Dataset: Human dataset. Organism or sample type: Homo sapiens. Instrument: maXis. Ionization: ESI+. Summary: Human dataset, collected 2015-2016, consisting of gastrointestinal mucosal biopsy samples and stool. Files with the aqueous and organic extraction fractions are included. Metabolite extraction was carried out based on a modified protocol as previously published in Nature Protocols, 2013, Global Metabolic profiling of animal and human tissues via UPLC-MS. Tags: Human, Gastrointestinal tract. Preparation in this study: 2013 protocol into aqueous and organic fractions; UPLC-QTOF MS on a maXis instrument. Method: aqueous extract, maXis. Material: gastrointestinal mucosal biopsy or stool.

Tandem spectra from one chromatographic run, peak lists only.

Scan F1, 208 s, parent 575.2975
peaks = [(306.1444,35),(288.0196,32),(287.0192,81),(216.0954,33),(189.0862,38),(187.0717,46),(175.1177,39),(171.1124,43),(169.1338,44),(159.0721,37),(156.0104,100),(155.0801,54),(136.0759,35),(129.1007,47)]

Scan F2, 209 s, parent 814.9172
peaks = [(814.9144,100),(578.3112,56),(472.3289,40),(471.3257,79),(456.2067,65),(383.1893,46),(373.1685,49),(355.1945,37),(355.1611,46),(286.1403,82),(226.1531,92),(213.0845,69),(171.0765,38),(129.1011,41)]

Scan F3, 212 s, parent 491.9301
peaks = [(414.2329,23),(301.1502,17),(290.0977,24),(272.0837,13),(245.1674,18),(244.1636,100),(226.1540,14),(187.1055,14),(186.1228,17),(185.1634,14),(157.0603,15),(147.1122,28),(129.1010,59),(102.0540,16)]

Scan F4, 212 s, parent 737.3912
peaks = [(737.3837,29),(513.3022,24),(414.2325,75),(357.2480,31),(301.1499,40),(283.1441,44),(245.1683,32),(244.2016,20),(244.1648,100),(226.1527,20),(186.1218,47),(147.1122,20),(129.1018,78),(120.0797,25)]

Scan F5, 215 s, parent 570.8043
peaks = [(288.0174,4),(287.0164,22),(286.0218,11),(285.0198,66),(158.0070,7),(157.0145,7),(156.0106,100),(136.0750,3),(130.0158,2),(129.1024,8),(108.0444,13)]

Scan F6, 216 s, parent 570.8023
peaks = [(288.0185,5),(287.0165,19),(286.0223,7),(285.0196,66),(231.1148,5),(226.1178,9),(169.1316,5),(158.0089,8),(157.0121,8),(156.0110,100),(130.0159,5),(129.1006,18),(108.0436,10),(92.0503,6)]

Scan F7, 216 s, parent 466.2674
peaks = [(315.1657,34),(306.1518,26),(235.1048,59),(226.1538,53),(223.1547,28),(215.1402,28),(213.0859,38),(201.1198,41),(201.0835,28),(172.1067,27),(130.0864,29),(129.1024,100),(120.0811,53),(110.0698,67)]

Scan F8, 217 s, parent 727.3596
peaks = [(556.3412,90),(410.2371,31),(339.2024,75),(329.1819,30),(294.1803,31),(242.1482,46),(218.1478,55),(211.1423,34),(209.0904,63),(200.1010,29),(199.1064,37),(183.1478,36),(181.0972,39),(129.1019,100)]

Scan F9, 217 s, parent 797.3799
peaks = [(631.3117,18),(339.2002,17),(313.1846,28),(303.1765,11),(242.1495,100),(226.1178,18),(225.1222,13),(208.0938,25),(201.0878,13),(183.1481,19),(182.0914,18),(131.1176,27),(129.1016,42),(102.0555,14)]

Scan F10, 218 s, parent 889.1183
peaks = [(486.2137,18),(388.1516,17),(387.1488,100),(317.1180,25),(316.1124,100),(288.1185,41),(286.1050,15),(245.0738,26),(242.1514,14),(229.1186,13),(227.0643,36),(226.1223,13),(187.0664,18),(129.1017,35)]

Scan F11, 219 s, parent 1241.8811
peaks = [(1241.8835,54),(1237.3616,23),(1013.4240,20),(619.3030,28),(585.2377,17),(491.2162,18),(313.1773,16),(260.2029,17),(258.1052,16),(244.1285,32),(226.1180,64),(216.1255,19),(213.0874,20),(129.1011,100)]

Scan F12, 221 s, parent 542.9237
peaks = [(244.1637,46),(240.1290,31),(237.1147,31),(213.0867,36),(195.1112,32),(183.1456,30),(175.1178,39),(173.0899,34),(158.0919,40),(143.0814,41),(129.1006,100),(120.0793,44),(110.0692,46),(102.0530,32)]

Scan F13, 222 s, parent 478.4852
peaks = [(244.1279,15),(240.1312,15),(234.1445,10),(226.1187,21),(216.1360,11),(215.1378,13),(213.0848,28),(209.0919,10),(201.0863,16),(147.1117,9),(130.0486,10),(129.1011,100),(120.0790,8),(102.0528,14)]

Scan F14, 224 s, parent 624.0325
peaks = [(622.0289,100),(558.0153,3),(540.0042,10),(477.9874,5),(475.9925,3),(455.9858,2),(413.9752,2),(393.9695,3)]

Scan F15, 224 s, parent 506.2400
peaks = [(333.1932,16),(288.1696,19),(201.1238,15),(183.1491,17),(175.1176,14),(170.0569,14),(160.0953,17),(159.0913,100),(158.0885,16),(157.0973,18),(136.0751,16),(132.0785,13),(129.1014,35),(120.0785,23)]

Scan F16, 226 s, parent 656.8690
peaks = [(550.3128,31),(518.2704,29),(447.2325,33),(341.1797,28),(266.1578,44),(228.1330,31),(200.1483,27),(199.1431,57),(173.0915,34),(171.1478,100),(155.0820,27),(129.1014,76),(129.0649,27),(110.0706,37)]

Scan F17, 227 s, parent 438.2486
peaks = [(325.1808,32),(266.1562,37),(257.1276,27),(244.1584,26),(226.1180,25),(186.0869,32),(183.0747,23),(171.1486,24),(147.1125,25),(136.0775,24),(129.1005,100),(129.0633,24),(110.0713,83),(102.0551,38)]

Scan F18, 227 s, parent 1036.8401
peaks = [(1029.2924,16),(388.1572,32),(387.1493,64),(318.1169,12),(317.1147,14),(316.1108,100),(288.1200,35),(258.1095,14),(245.0753,20),(227.0651,22),(226.1138,16),(204.0955,15),(133.0576,16),(129.1009,25)]

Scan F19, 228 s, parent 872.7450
peaks = [(859.9319,50),(859.4277,37),(631.3130,42),(521.2711,36),(468.2393,30),(450.2320,66),(422.2364,31),(339.2000,100),(303.1760,36),(294.1800,46),(242.1489,40),(209.0914,48),(181.0963,49),(129.1015,68)]

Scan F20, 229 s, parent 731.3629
peaks = [(452.2473,24),(413.1654,23),(342.1288,58),(328.1714,22),(282.1810,24),(242.1484,71),(240.1368,23),(230.1145,24),(211.1430,45),(183.1473,30),(181.0948,30),(131.1157,31),(129.1015,100),(120.0786,22)]

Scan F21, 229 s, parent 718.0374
peaks = [(659.3402,21),(344.1248,21),(244.1258,20),(240.1336,34),(226.1167,30),(216.0936,27),(213.0837,30),(198.1251,23),(181.0946,21),(169.1339,20),(155.0816,25),(136.0802,20),(129.1015,100),(110.0717,28)]

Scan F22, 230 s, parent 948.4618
peaks = [(486.2164,9),(388.1515,13),(387.1501,59),(317.1153,11),(316.1134,100),(301.1493,18),(288.1178,24),(286.1030,9),(258.1080,7),(245.0756,29),(227.0651,32),(169.0961,8),(133.0605,8),(129.1018,11)]

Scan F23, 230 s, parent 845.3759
peaks = [(845.3735,100),(617.3009,21),(577.2242,18),(560.2132,22),(490.1919,19),(356.1910,24),(343.1237,33),(269.1588,18),(240.1309,18),(230.0756,18),(229.0788,20),(227.1014,16),(156.0749,78),(126.0542,19)]

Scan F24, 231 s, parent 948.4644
peaks = [(948.4688,9),(486.2163,14),(388.1512,18),(387.1507,65),(317.1172,18),(316.1139,100),(301.1519,20),(288.1185,34),(258.1079,14),(245.0753,42),(227.0655,43),(187.0707,10),(133.0596,11),(129.1009,8)]

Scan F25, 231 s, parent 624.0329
peaks = [(624.0338,2),(622.0300,100),(558.0149,3),(540.0052,12),(477.9881,5),(475.9920,3),(455.9857,3),(393.9692,3)]

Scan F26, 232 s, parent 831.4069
peaks = [(514.2363,29),(387.1521,33),(373.1233,26),(341.1450,28),(316.1129,43),(313.1833,23),(258.1086,29),(245.0778,27),(242.1498,25),(227.0647,44),(226.1194,26),(159.0734,21),(136.0752,21),(129.1011,100)]

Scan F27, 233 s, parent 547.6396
peaks = [(491.2522,27),(490.2519,100),(361.2138,63),(325.1780,68),(245.1191,37),(229.1137,51),(227.1143,26),(226.1132,93),(201.1183,29),(198.1164,41),(183.1104,30),(175.1143,49),(129.0996,67),(115.0828,34)]

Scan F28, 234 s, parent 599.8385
peaks = [(599.8401,100),(514.7900,37),(492.2839,30),(441.7626,28),(441.2578,51),(201.1208,26),(185.0867,38),(173.1241,25),(171.1106,30),(159.0739,29),(143.1147,55),(129.1000,44),(120.0779,69),(110.0688,27)]

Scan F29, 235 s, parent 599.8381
peaks = [(599.8431,70),(514.7914,47),(492.2831,23),(468.2544,22),(441.7606,28),(441.2578,56),(272.1681,26),(185.0896,32),(171.1088,42),(155.0781,28),(143.1145,65),(129.0993,29),(127.0834,21),(120.0772,100)]

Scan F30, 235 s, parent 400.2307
peaks = [(296.1633,12),(272.1651,14),(255.1385,33),(201.1171,14),(185.0883,34),(175.1147,12),(173.1241,34),(172.1042,16),(167.0775,17),(157.0936,24),(143.1142,47),(120.0777,100),(115.9569,12),(115.0846,12)]

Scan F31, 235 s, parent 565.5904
peaks = [(537.2910,19),(409.1990,30),(262.1331,24),(240.1304,25),(226.1134,32),(213.0834,23),(197.1198,21),(185.0874,25),(175.1128,18),(147.1087,21),(136.0733,19),(129.0987,100),(120.0780,20),(110.0665,21)]

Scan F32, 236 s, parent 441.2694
peaks = [(284.1987,56),(244.1654,100),(211.1413,47),(197.1280,34),(185.1651,37),(183.1529,40),(175.1230,36),(157.0948,33),(143.1181,52),(129.1010,85),(129.0654,33),(120.0799,42),(110.0722,74),(102.0526,35)]

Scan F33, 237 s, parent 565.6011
peaks = [(282.1452,17),(244.1243,25),(240.1333,38),(230.1115,18),(215.1366,39),(214.0901,21),(173.0896,29),(147.1133,24),(141.1044,24),(136.0721,18),(129.1018,100),(127.0473,17),(120.0816,29),(101.0727,18)]

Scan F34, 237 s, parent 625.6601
peaks = [(624.0315,17),(623.0304,100),(622.0273,51),(558.0157,4),(541.0068,12),(540.0052,12),(477.9887,8),(455.9857,5),(393.9680,4),(393.2217,4),(280.1385,9),(129.1025,4),(120.0802,4),(110.0713,4)]

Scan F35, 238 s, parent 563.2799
peaks = [(441.2074,36),(371.1744,30),(370.1707,51),(308.1700,39),(287.1346,31),(237.1323,36),(216.0969,41),(209.1418,34),(209.1018,57),(187.0703,77),(181.1053,40),(159.0755,100),(129.1012,54),(110.0704,72)]

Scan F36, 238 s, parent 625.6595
peaks = [(624.0301,24),(623.0303,100),(622.0267,56),(559.0157,4),(558.0141,5),(541.0074,9),(540.0044,13),(478.9890,4),(477.9871,5),(475.9915,4),(413.9749,4),(393.9693,6),(331.9531,5),(129.1018,3)]

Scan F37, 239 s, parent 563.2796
peaks = [(441.2066,24),(370.1741,38),(308.1707,30),(287.1337,35),(244.0900,26),(216.0973,47),(209.1383,28),(209.1035,41),(187.0701,57),(186.0861,29),(181.1066,36),(159.0766,97),(129.1035,43),(110.0705,100)]

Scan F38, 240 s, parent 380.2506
peaks = [(347.2262,23),(314.2069,19),(296.1936,19),(260.1976,26),(234.1575,15),(227.1768,26),(199.1823,45),(173.1280,56),(159.1119,100),(147.1109,27),(129.1006,27),(120.0798,29),(114.0929,18),(110.0698,14)]

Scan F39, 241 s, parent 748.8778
peaks = [(338.1312,33),(216.1364,28),(215.1361,100),(201.0840,31),(199.1790,27),(187.1423,77),(173.1243,25),(173.0901,23),(155.0841,30),(147.0750,27),(136.0736,35),(129.1004,77),(120.0800,51),(110.0705,37)]

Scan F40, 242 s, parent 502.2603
peaks = [(326.2022,24),(284.1325,27),(229.1180,26),(226.1194,31),(213.0823,34),(207.1097,27),(201.1191,30),(155.0778,28),(147.1094,23),(136.0735,23),(129.1008,100),(120.0803,76),(110.0707,38),(104.0524,24)]

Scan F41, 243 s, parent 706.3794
peaks = [(669.3688,32),(534.2783,35),(249.1236,48),(244.1284,36),(240.1325,33),(228.1334,59),(201.0875,33),(195.1096,37),(185.0902,33),(171.1115,40),(143.1173,51),(129.1011,100),(120.0795,45),(110.0708,69)]

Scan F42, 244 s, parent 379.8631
peaks = [(358.1327,13),(288.1361,15),(227.1018,33),(201.0657,15),(200.1376,18),(199.1086,19),(167.0793,19),(155.1140,14),(147.1105,20),(130.0873,13),(129.1007,100),(120.0808,61),(104.0540,14),(103.0523,24)]

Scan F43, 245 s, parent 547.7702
peaks = [(462.2674,27),(355.1570,26),(331.1744,28),(288.0810,89),(201.1227,28),(199.1786,30),(186.1238,66),(173.1264,32),(173.0557,57),(156.0779,26),(136.0724,40),(129.1010,100),(120.0804,72),(110.0705,60)]

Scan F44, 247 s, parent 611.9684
peaks = [(265.1171,26),(257.1384,7),(246.1797,9),(238.1253,15),(237.1230,100),(235.1176,34),(207.1229,10),(192.1003,9),(166.0597,13),(147.1125,11),(136.0751,18),(129.1015,8),(120.0800,19),(110.0709,28)]

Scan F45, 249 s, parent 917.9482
peaks = [(917.9465,76),(785.8986,27),(712.8590,30),(712.3610,54),(711.8583,41),(663.8250,24),(589.2614,30),(265.1175,100),(238.1252,19),(237.1215,83),(235.1172,51),(136.0755,19),(120.0807,34),(110.0695,23)]

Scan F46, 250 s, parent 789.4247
peaks = [(789.4276,100),(455.2245,9),(374.1728,9),(356.1663,17),(300.1622,10),(287.1414,8),(240.1357,13),(229.1248,12),(198.1282,9),(187.1085,9),(175.1173,10),(136.0754,8),(129.1020,15),(120.0779,10)]

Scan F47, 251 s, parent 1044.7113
peaks = [(1041.1497,45),(533.1885,70),(515.1789,85),(457.1909,44),(439.1808,47),(404.1469,99),(386.1436,80),(359.1539,66),(342.1263,33),(303.0990,100),(231.0965,86),(213.0868,56),(174.0576,54),(146.0630,41)]

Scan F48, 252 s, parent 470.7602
peaks = [(446.2589,19),(349.2050,7),(248.1592,14),(233.1637,17),(230.1496,6),(207.1118,9),(199.1072,6),(181.0958,13),(171.1112,9),(147.1124,10),(130.0860,8),(129.1019,7),(121.0837,8),(120.0805,100)]

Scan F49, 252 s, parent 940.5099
peaks = [(940.5087,92),(923.4846,11),(593.3361,10),(447.2614,20),(446.2593,100),(363.2102,11),(349.2047,12),(348.1899,13),(330.1804,25),(282.1415,16),(261.1564,13),(233.1640,16),(216.0961,11),(120.0771,14)]

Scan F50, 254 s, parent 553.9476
peaks = [(535.2629,29),(260.0852,46),(223.1533,44),(209.1016,60),(203.0645,69),(187.1069,36),(181.1079,33),(175.0719,62),(157.0607,58),(129.1026,44),(121.0849,30),(120.0794,99),(110.0712,100),(102.0547,29)]

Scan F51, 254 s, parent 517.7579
peaks = [(308.1732,14),(296.1481,15),(235.1179,52),(227.0980,15),(193.0962,40),(187.1085,27),(166.0587,15),(159.0913,27),(147.1110,24),(136.0747,100),(130.0851,18),(129.1013,35),(120.0800,20),(110.0700,26)]

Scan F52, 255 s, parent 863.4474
peaks = [(453.2438,36),(373.2076,28),(355.1974,23),(325.1847,28),(272.1599,41),(270.1459,18),(243.1059,27),(211.1429,24),(202.1259,20),(201.1223,59),(183.1481,53),(173.1275,100),(173.0910,19),(129.1008,24)]

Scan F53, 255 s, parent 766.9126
peaks = [(550.8011,27),(550.3024,52),(373.2038,33),(325.1855,73),(272.1615,50),(212.1026,49),(211.1423,37),(201.1218,77),(200.1370,34),(183.1491,64),(173.1281,100),(173.0947,27),(171.1128,31),(110.0719,28)]

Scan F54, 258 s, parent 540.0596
peaks = [(272.1864,18),(255.1530,19),(244.1754,20),(244.1019,18),(230.1580,22),(183.1552,16),(177.1073,34),(175.1247,24),(169.1381,16),(129.1063,44),(121.0883,29),(120.0849,100),(110.0765,17),(104.0575,23)]

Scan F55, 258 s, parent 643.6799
peaks = [(358.1348,15),(264.1494,25),(263.1483,100),(245.0860,32),(243.1064,15),(230.1572,22),(227.0754,20),(219.0861,25),(141.1064,15),(136.0797,24),(130.1083,15),(129.1067,60),(114.0596,15),(102.0585,21)]

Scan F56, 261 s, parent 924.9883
peaks = [(924.9763,39),(922.0034,26),(779.3870,34),(778.3851,27),(756.3890,40),(493.2166,26),(444.2104,28),(375.1816,28),(357.1714,28),(270.1457,26),(201.1228,100),(200.0997,26),(197.1303,36),(169.0988,38)]

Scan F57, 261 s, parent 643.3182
peaks = [(602.0281,47),(264.1390,29),(263.1363,43),(245.0753,24),(242.1822,20),(213.0814,24),(203.1055,20),(199.0717,20),(185.0899,29),(173.1270,25),(169.1042,23),(155.0803,24),(136.0758,34),(129.1018,100)]

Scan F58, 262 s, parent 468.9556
peaks = [(374.2485,25),(244.1441,27),(201.1221,27),(187.1447,59),(187.1052,26),(186.1227,36),(185.1652,30),(169.1312,63),(159.1107,79),(156.0753,30),(129.1020,100),(120.0800,57),(114.0895,33),(110.0720,63)]

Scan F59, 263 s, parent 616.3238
peaks = [(540.0059,64),(325.2260,41),(300.1477,50),(252.1354,100),(240.0955,40),(215.1370,40),(213.0896,60),(201.1227,71),(185.0870,47),(173.1265,56),(136.0760,75),(130.1048,40),(129.1023,67),(120.0790,76)]

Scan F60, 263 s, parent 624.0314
peaks = [(622.0292,100),(558.0149,4),(540.0050,12),(477.9886,5),(475.9911,3),(455.9860,2),(415.9711,2),(413.9739,2),(393.9695,3)]
